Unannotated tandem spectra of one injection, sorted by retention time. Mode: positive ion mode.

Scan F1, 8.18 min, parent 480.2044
m/z | int
107.083 | 1154
109.064 | 1179
137.122 | 1191
197.139 | 1118
211.115 | 1324
216.179 | 1251
225.125 | 3450
261.225 | 1142
279.236 | 1628
295.206 | 10000
296.213 | 1300
307.194 | 1288
313.216 | 2247
398.211 | 3584

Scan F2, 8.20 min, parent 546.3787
m/z | int
140.064 | 630
167.071 | 644
183.064 | 2267
205.046 | 651
289.998 | 781
380.290 | 665
432.304 | 637
434.253 | 2686
435.251 | 603
470.301 | 706
490.316 | 884
543.426 | 1884
544.359 | 2659
546.374 | 10000

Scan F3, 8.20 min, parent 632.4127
m/z | int
109.100 | 1180
137.059 | 1285
216.132 | 1039
239.141 | 1963
262.154 | 1296
280.158 | 1028
293.174 | 2021
308.144 | 1600
325.190 | 1191
404.205 | 1133
460.262 | 1250
572.387 | 2920
573.397 | 1659
632.415 | 10000

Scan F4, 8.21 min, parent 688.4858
m/z | int
117.091 | 3706
137.069 | 2776
157.120 | 3564
175.129 | 4636
233.177 | 3435
313.199 | 2329
389.256 | 5132
447.296 | 4199
448.291 | 2964
505.339 | 2695
549.488 | 10000
550.490 | 3789
621.429 | 3589
679.460 | 4529

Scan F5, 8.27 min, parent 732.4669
m/z | int
260.159 | 2314
278.175 | 996
306.169 | 3521
339.286 | 914
560.325 | 1064
581.345 | 1610
589.523 | 1364
590.517 | 1124
591.533 | 1199
671.460 | 1019
672.446 | 1573
673.464 | 1536
729.434 | 1326
732.470 | 10000

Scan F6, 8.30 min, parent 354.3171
m/z | int
99.059 | 6528
111.028 | 4948
113.041 | 4634
113.074 | 5527
115.062 | 4843
117.070 | 5000
118.076 | 5105
139.089 | 4316
139.145 | 4843
143.087 | 4581
199.966 | 10000
228.051 | 4473
309.121 | 3632
311.344 | 3632

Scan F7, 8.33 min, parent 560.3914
m/z | int
177.091 | 1580
236.125 | 1224
237.137 | 898
256.984 | 1332
278.176 | 1007
334.149 | 821
336.138 | 1410
377.190 | 922
446.243 | 1332
447.254 | 1247
448.266 | 2673
449.281 | 852
558.373 | 3601
560.397 | 10000

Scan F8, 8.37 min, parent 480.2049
m/z | int
109.097 | 4897
135.080 | 2866
135.112 | 2903
145.103 | 4031
156.074 | 2644
162.130 | 2384
165.974 | 4121
184.124 | 2939
185.134 | 3918
199.965 | 10000
236.126 | 3198
295.205 | 5767
296.212 | 3384
313.219 | 4104

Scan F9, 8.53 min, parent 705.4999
m/z | int
113.068 | 865
132.097 | 1044
251.053 | 1160
327.075 | 5415
328.083 | 1570
365.350 | 892
453.217 | 7510
454.224 | 3257
563.510 | 1686
564.500 | 928
579.358 | 10000
580.363 | 3621
703.543 | 1294
705.502 | 7959

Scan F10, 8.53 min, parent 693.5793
m/z | int
115.084 | 8564
359.301 | 2141
365.309 | 1917
377.316 | 10000
378.297 | 6694
395.329 | 7554
397.331 | 2236
525.307 | 2396
549.493 | 2428
550.489 | 2571
551.505 | 5928
675.553 | 2092
690.531 | 4775
693.579 | 7842

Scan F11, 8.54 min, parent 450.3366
m/z | int
167.991 | 337
170.990 | 121
171.118 | 116
191.141 | 179
192.145 | 130
253.108 | 113
282.186 | 122
286.258 | 112
312.201 | 113
352.234 | 130
368.258 | 2974
369.259 | 841
396.184 | 116
450.335 | 10000

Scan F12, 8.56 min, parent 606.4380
m/z | int
149.093 | 2156
190.122 | 2286
217.121 | 2549
258.148 | 5806
276.157 | 10000
277.164 | 1918
295.203 | 6450
322.162 | 4255
336.181 | 2568
364.171 | 2111
382.179 | 1929
434.289 | 4109
435.285 | 2104
606.437 | 2585

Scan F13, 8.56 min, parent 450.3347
m/z | int
136.058 | 809
151.108 | 743
161.138 | 975
191.137 | 898
218.154 | 909
262.147 | 710
281.221 | 1407
282.993 | 643
311.292 | 865
352.222 | 1785
368.259 | 3303
369.259 | 654
403.393 | 765
450.335 | 10000

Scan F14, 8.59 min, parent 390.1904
m/z | int
109.105 | 286
121.031 | 306
149.021 | 1660
150.029 | 204
166.983 | 786
167.991 | 10000
168.994 | 971
169.992 | 396
390.191 | 4646

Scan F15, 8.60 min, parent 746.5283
m/z | int
117.089 | 2178
175.128 | 1247
233.175 | 2698
331.204 | 1379
389.251 | 2959
447.289 | 2390
505.333 | 2322
563.368 | 1595
603.533 | 10000
604.531 | 3657
605.543 | 2313
606.548 | 982
621.409 | 1560
737.512 | 1155

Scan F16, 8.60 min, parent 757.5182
m/z | int
115.074 | 235
137.095 | 345
186.132 | 243
234.182 | 193
314.210 | 226
387.239 | 222
389.249 | 446
447.290 | 200
448.292 | 241
505.337 | 684
617.560 | 617
680.448 | 237
754.519 | 215
757.517 | 10000

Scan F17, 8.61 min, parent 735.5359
m/z | int
99.080 | 2279
108.084 | 2279
115.073 | 5913
117.087 | 2690
137.103 | 4087
157.120 | 8682
175.131 | 10000
176.133 | 3379
233.171 | 4185
367.282 | 2476
380.170 | 2220
591.537 | 3438
695.459 | 2888
702.262 | 1925

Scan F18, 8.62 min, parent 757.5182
m/z | int
157.124 | 371
175.129 | 324
195.000 | 296
197.114 | 346
209.103 | 260
224.109 | 305
266.141 | 249
277.071 | 258
308.297 | 255
360.220 | 305
367.102 | 277
505.337 | 629
739.508 | 271
757.517 | 10000

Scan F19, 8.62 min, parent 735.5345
m/z | int
99.082 | 2500
117.092 | 5000
137.113 | 4077
146.112 | 2446
157.120 | 4363
166.125 | 2092
175.133 | 10000
215.166 | 3049
233.173 | 9023
276.871 | 2092
362.169 | 2146
413.349 | 2146
591.527 | 2537
592.529 | 3315

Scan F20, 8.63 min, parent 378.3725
m/z | int
97.100 | 768
109.099 | 768
114.087 | 806
125.096 | 872
126.131 | 768
135.115 | 1782
138.131 | 910
139.096 | 834
184.173 | 1099
205.191 | 977
208.205 | 891
296.290 | 2170
308.077 | 777
378.372 | 10000

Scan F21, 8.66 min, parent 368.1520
m/z | int
147.079 | 220
165.976 | 1602
166.982 | 1899
167.987 | 587
199.964 | 10000
200.965 | 656
201.961 | 928
284.292 | 243
314.064 | 264

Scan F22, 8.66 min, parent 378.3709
m/z | int
114.088 | 1542
138.142 | 1028
160.018 | 987
167.995 | 957
212.211 | 2196
221.119 | 1048
233.116 | 1008
320.145 | 10000
321.149 | 2449
345.242 | 1340
363.198 | 8728
365.210 | 1492
376.217 | 2701
378.372 | 2994

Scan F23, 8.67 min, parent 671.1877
m/z | int
115.086 | 345
175.110 | 1208
191.143 | 1423
281.151 | 356
314.067 | 531
330.094 | 794
337.215 | 379
354.098 | 243
356.115 | 991
448.136 | 731
504.139 | 258
504.202 | 10000
505.206 | 3525
506.204 | 1320

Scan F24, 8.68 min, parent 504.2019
m/z | int
147.079 | 786
167.991 | 611
175.110 | 2234
191.147 | 779
199.108 | 764
225.090 | 742
249.193 | 888
251.044 | 10000
252.049 | 1310
281.148 | 801
314.066 | 750
323.197 | 619
448.144 | 917
504.198 | 1725

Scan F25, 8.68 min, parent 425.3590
m/z | int
160.081 | 990
167.991 | 544
209.095 | 1422
220.178 | 725
238.132 | 767
241.169 | 920
258.187 | 1199
260.020 | 1422
263.174 | 837
355.223 | 781
372.143 | 1980
423.112 | 432
425.358 | 10000

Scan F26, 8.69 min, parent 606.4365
m/z | int
121.097 | 635
187.150 | 1376
192.068 | 1090
235.132 | 1001
276.158 | 4314
304.153 | 2434
305.158 | 601
322.164 | 10000
323.169 | 1007
434.291 | 2622
435.296 | 1016
559.450 | 1061
560.449 | 853
606.433 | 1333

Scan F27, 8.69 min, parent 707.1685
m/z | int
115.087 | 1226
223.058 | 1760
327.073 | 6162
328.074 | 1415
355.067 | 1076
355.283 | 1301
356.290 | 1182
377.320 | 1076
453.215 | 8262
455.242 | 1272
579.355 | 7847
580.363 | 1934
705.497 | 7305
707.164 | 10000

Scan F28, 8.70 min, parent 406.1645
m/z | int
136.025 | 446
155.085 | 4033
156.091 | 809
167.991 | 10000
168.037 | 446
168.992 | 1279
169.988 | 879
183.115 | 1121
184.118 | 412
197.134 | 406
239.177 | 5684
240.183 | 561
324.080 | 333
406.168 | 443

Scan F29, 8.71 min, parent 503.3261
m/z | int
107.966 | 539
153.066 | 738
181.122 | 638
233.032 | 696
251.044 | 10000
252.034 | 1318
300.809 | 373
330.088 | 812
348.245 | 580
365.298 | 431
368.222 | 381
377.193 | 1808
447.341 | 473
501.366 | 597

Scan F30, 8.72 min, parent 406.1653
m/z | int
135.113 | 402
140.982 | 270
155.085 | 4131
156.084 | 1103
167.992 | 10000
168.996 | 1709
169.997 | 330
183.115 | 1747
185.124 | 327
239.103 | 430
239.176 | 6021
240.183 | 1270
257.136 | 471
406.170 | 487

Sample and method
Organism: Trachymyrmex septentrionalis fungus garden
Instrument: maXis
Preparation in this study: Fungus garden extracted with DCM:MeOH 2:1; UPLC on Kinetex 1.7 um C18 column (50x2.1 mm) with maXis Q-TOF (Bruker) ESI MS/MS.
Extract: DCM:MeOH 2:1
Method: C18 UHPLC, maXis Q-TOF ESI
Material: fungus garden
Title: 20180213 NSF FGA metadata MassIVE
